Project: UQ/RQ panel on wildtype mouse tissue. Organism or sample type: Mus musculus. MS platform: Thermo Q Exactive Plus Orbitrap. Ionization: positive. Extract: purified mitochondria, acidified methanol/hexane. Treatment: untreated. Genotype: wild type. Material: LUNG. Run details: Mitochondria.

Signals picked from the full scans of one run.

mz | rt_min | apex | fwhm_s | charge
686.545 | 6.21 | 2.8e4 | 82 | -
772.639 | 6.21 | 2.8e4 | 10 | -
832.758 | 6.21 | 2.5e4 | 10 | -
884.781 | 6.22 | 4.6e4 | 7 | 1
975.798 | 6.22 | 2.6e4 | 4 | -
715.592 | 6.22 | 1.8e4 | 7 | -
726.459 | 6.23 | 2.4e4 | 17 | -
885.780 | 6.23 | 2.3e4 | 4 | -
833.756 | 6.24 | 1.7e4 | 9 | -
863.707 | 6.25 | 5.2e4 | 6 | 1
714.588 | 6.25 | 3.7e4 | 10 | -
679.488 | 6.25 | 2.8e4 | 7 | -
806.737 | 6.25 | 2.1e4 | 9 | 1
743.627 | 6.25 | 1.4e4 | 3 | -
732.723 | 6.26 | 2.0e4 | 10 | -
637.586 | 6.26 | 1.6e4 | 7 | -
682.493 | 6.27 | 2.1e4 | 12 | -
811.697 | 6.27 | 1.9e4 | 9 | -
883.686 | 6.27 | 1.6e4 | 10 | -
910.789 | 6.27 | 1.6e4 | 7 | -
727.583 | 6.28 | 1.9e4 | 7 | -
608.566 | 6.28 | 1.8e4 | 6 | -
866.787 | 6.28 | 1.6e4 | 8 | -
721.500 | 6.28 | 1.5e4 | 46 | -
792.763 | 6.28 | 1.3e4 | 16 | -
837.709 | 6.29 | 1.5e4 | 4 | -
664.593 | 6.30 | 3.9e4 | 7 | -
665.591 | 6.30 | 3.7e4 | 12 | -
652.581 | 6.30 | 2.8e4 | 17 | -
742.624 | 6.30 | 2.5e4 | 12 | -
732.560 | 6.30 | 2.4e4 | 5 | -
728.590 | 6.30 | 1.9e4 | 7 | -
601.463 | 6.30 | 1.7e4 | 18 | -
914.756 | 6.30 | 1.7e4 | 10 | -
691.611 | 6.30 | 1.4e4 | 7 | -
648.464 | 6.30 | 1.4e4 | 16 | -
787.608 | 6.30 | 1.3e4 | 16 | -
985.691 | 6.31 | 2.9e4 | 17 | 1
986.694 | 6.31 | 2.1e4 | 9 | 1
960.693 | 6.31 | 1.5e4 | 17 | -
743.615 | 6.32 | 1.4e4 | 7 | -
613.552 | 6.33 | 2.3e4 | 6 | -
661.496 | 6.33 | 2.3e4 | 8 | -
751.532 | 6.33 | 1.5e4 | 6 | -
959.682 | 6.34 | 2.4e4 | 6 | -
609.595 | 6.34 | 1.4e4 | 6 | -
862.831 | 6.34 | 1.3e4 | 7 | -
636.592 | 6.35 | 4.5e4 | 17 | -
776.578 | 6.35 | 2.0e4 | 61 | -
772.622 | 6.35 | 1.4e4 | 13 | -
618.626 | 6.35 | 1.3e4 | 9 | -
627.581 | 6.36 | 2.0e4 | 12 | -
746.563 | 6.36 | 1.7e4 | 14 | -
677.472 | 6.36 | 1.7e4 | 14 | -
693.471 | 6.36 | 1.6e4 | 7 | -
648.467 | 6.36 | 1.5e4 | 6 | -
662.609 | 6.36 | 1.4e4 | 40 | -
625.399 | 6.37 | 4.4e4 | 108 | -
796.529 | 6.37 | 3.5e4 | 97 | -
750.527 | 6.37 | 2.5e4 | 28 | -
649.435 | 6.37 | 2.4e4 | 10 | -
689.523 | 6.37 | 1.9e4 | 20 | -
793.584 | 6.37 | 1.7e4 | 9 | -
687.388 | 6.37 | 1.7e4 | 5 | -
885.686 | 6.37 | 1.7e4 | 9 | -
819.596 | 6.37 | 1.7e4 | 64 | -
861.499 | 6.37 | 1.5e4 | 6 | -
771.624 | 6.37 | 1.5e4 | 9 | -
703.413 | 6.37 | 1.5e4 | 10 | -
762.765 | 6.37 | 1.4e4 | 13 | -
737.550 | 6.38 | 4.5e4 | 112 | -
774.448 | 6.38 | 2.9e4 | 58 | 1
687.405 | 6.38 | 2.2e4 | 31 | -
619.427 | 6.38 | 1.9e4 | 7 | -
941.762 | 6.38 | 1.7e4 | 7 | -
605.526 | 6.38 | 1.6e4 | 31 | -
633.451 | 6.38 | 1.5e4 | 23 | -
699.407 | 6.38 | 1.3e4 | 27 | -
642.607 | 6.39 | 3.3e4 | 31 | -
938.702 | 6.39 | 1.4e4 | 4 | -
672.527 | 6.40 | 4.3e4 | 294 | -
881.777 | 6.40 | 2.2e4 | 6 | 1
786.597 | 6.40 | 1.8e4 | 16 | -
933.684 | 6.40 | 1.4e4 | 4 | -
776.753 | 6.40 | 1.4e4 | 4 | -
687.549 | 6.40 | 1.4e4 | 14 | -
717.711 | 6.41 | 2.5e4 | 7 | 1
792.583 | 6.41 | 2.3e4 | 5 | -
609.603 | 6.41 | 2.2e4 | 9 | -
666.469 | 6.41 | 1.8e4 | 29 | -
631.625 | 6.41 | 1.6e4 | 8 | -
738.541 | 6.41 | 1.5e4 | 19 | -
789.610 | 6.41 | 1.4e4 | 9 | -
674.505 | 6.41 | 1.4e4 | 14 | -
676.454 | 6.41 | 1.4e4 | 6 | -
636.474 | 6.41 | 1.3e4 | 36 | -
686.409 | 6.42 | 5.1e4 | 9 | -
734.743 | 6.42 | 5.1e4 | 10 | 1
753.514 | 6.42 | 2.9e4 | 67 | -
605.413 | 6.42 | 2.3e4 | 28 | -
762.779 | 6.42 | 2.3e4 | 6 | 1
602.523 | 6.42 | 1.8e4 | 6 | -
931.737 | 6.42 | 1.8e4 | 8 | -
705.510 | 6.42 | 1.7e4 | 6 | -
717.554 | 6.42 | 1.6e4 | 86 | -
951.647 | 6.42 | 1.6e4 | 6 | -
650.443 | 6.42 | 1.4e4 | 12 | -
730.706 | 6.42 | 1.3e4 | 8 | 1
621.444 | 6.43 | 4.7e4 | 276 | -
626.578 | 6.43 | 4.2e4 | 25 | -
608.605 | 6.43 | 3.4e4 | 18 | -
679.484 | 6.43 | 3.1e4 | 20 | -
645.506 | 6.43 | 2.4e4 | 40 | -
876.810 | 6.43 | 2.3e4 | 13 | -
751.522 | 6.43 | 2.0e4 | 5 | -
650.641 | 6.43 | 1.9e4 | 19 | -
892.839 | 6.43 | 1.7e4 | 3 | -
693.493 | 6.43 | 1.7e4 | 7 | -
681.616 | 6.43 | 1.6e4 | 28 | -
622.432 | 6.43 | 1.4e4 | 13 | -
707.482 | 6.43 | 1.3e4 | 14 | -
669.432 | 6.44 | 3.3e4 | 23 | -
810.551 | 6.44 | 3.1e4 | 115 | -
911.687 | 6.44 | 2.7e4 | 12 | -
739.701 | 6.44 | 2.5e4 | 4 | 1
964.696 | 6.44 | 2.3e4 | 7 | -
673.530 | 6.44 | 2.2e4 | 21 | -
643.370 | 6.44 | 1.9e4 | 7 | -
938.688 | 6.44 | 1.8e4 | 6 | -
656.519 | 6.44 | 1.6e4 | 18 | -
749.544 | 6.44 | 1.5e4 | 25 | -
850.779 | 6.44 | 1.4e4 | 8 | -
804.775 | 6.44 | 1.4e4 | 12 | 1
823.742 | 6.44 | 1.4e4 | 18 | -
880.757 | 6.45 | 4.0e4 | 6 | -
642.509 | 6.45 | 2.5e4 | 16 | -
790.589 | 6.45 | 1.9e4 | 36 | -
855.752 | 6.46 | 3.0e4 | 9 | 1
928.816 | 6.46 | 1.7e4 | 5 | -
849.774 | 6.48 | 3.7e4 | 10 | -
902.820 | 6.48 | 1.9e4 | 9 | -
775.577 | 6.48 | 1.9e4 | 75 | -
835.567 | 6.48 | 1.8e4 | 9 | -
871.714 | 6.48 | 1.8e4 | 4 | -
648.461 | 6.48 | 1.3e4 | 14 | -
909.672 | 6.49 | 3.5e4 | 18 | -
609.612 | 6.49 | 2.6e4 | 4 | -
645.503 | 6.49 | 2.0e4 | 9 | -
964.709 | 6.49 | 1.6e4 | 8 | -
794.733 | 6.50 | 4.9e4 | 8 | 1
799.682 | 6.50 | 3.6e4 | 7 | 1
937.683 | 6.50 | 3.4e4 | 13 | -
750.525 | 6.50 | 2.5e4 | 27 | -
883.658 | 6.50 | 2.5e4 | 11 | 1
815.653 | 6.52 | 3.3e4 | 9 | -
642.496 | 6.52 | 2.7e4 | 10 | -
618.634 | 6.52 | 2.2e4 | 30 | -
910.662 | 6.52 | 2.2e4 | 9 | -
876.820 | 6.52 | 1.9e4 | 11 | -
832.635 | 6.52 | 1.8e4 | 19 | -
885.683 | 6.52 | 1.7e4 | 4 | -
863.617 | 6.52 | 1.6e4 | 29 | -
739.691 | 6.52 | 1.5e4 | 11 | -
706.508 | 6.52 | 1.4e4 | 14 | -
804.605 | 6.52 | 1.4e4 | 49 | -
637.597 | 6.53 | 2.5e4 | 31 | -
705.518 | 6.53 | 1.8e4 | 6 | -
797.542 | 6.53 | 1.8e4 | 51 | -
870.713 | 6.54 | 2.2e4 | 7 | -
687.626 | 6.54 | 1.9e4 | 4 | -
885.699 | 6.54 | 1.5e4 | 12 | -
636.586 | 6.55 | 4.4e4 | 6 | -
897.741 | 6.55 | 3.2e4 | 10 | -
624.599 | 6.56 | 3.2e4 | 44 | 1
669.420 | 6.56 | 2.0e4 | 7 | -
751.533 | 6.56 | 1.5e4 | 6 | -
680.615 | 6.57 | 2.8e4 | 41 | -
746.565 | 6.57 | 1.5e4 | 5 | -
955.772 | 6.58 | 5.5e4 | 25 | -
879.613 | 6.58 | 4.4e4 | 4 | -
652.631 | 6.58 | 2.6e4 | 39 | -
702.534 | 6.59 | 2.6e4 | 32 | -
957.766 | 6.59 | 1.8e4 | 8 | -
818.617 | 6.59 | 1.5e4 | 5 | -
910.682 | 6.59 | 1.4e4 | 12 | -
948.727 | 6.59 | 1.3e4 | 7 | -
664.619 | 6.60 | 5.1e4 | 35 | 1
636.598 | 6.60 | 4.2e4 | 20 | -
686.425 | 6.60 | 3.7e4 | 4 | -
643.370 | 6.60 | 2.0e4 | 52 | -
973.747 | 6.60 | 1.9e4 | 11 | -
719.544 | 6.60 | 1.4e4 | 44 | -
928.826 | 6.60 | 1.4e4 | 9 | -
674.504 | 6.60 | 1.4e4 | 7 | -
971.743 | 6.61 | 4.1e4 | 22 | -
659.510 | 6.61 | 1.7e4 | 41 | -
954.836 | 6.61 | 1.5e4 | 15 | -
790.595 | 6.61 | 1.4e4 | 7 | -
791.550 | 6.61 | 1.4e4 | 9 | -
987.716 | 6.62 | 1.9e4 | 12 | 1
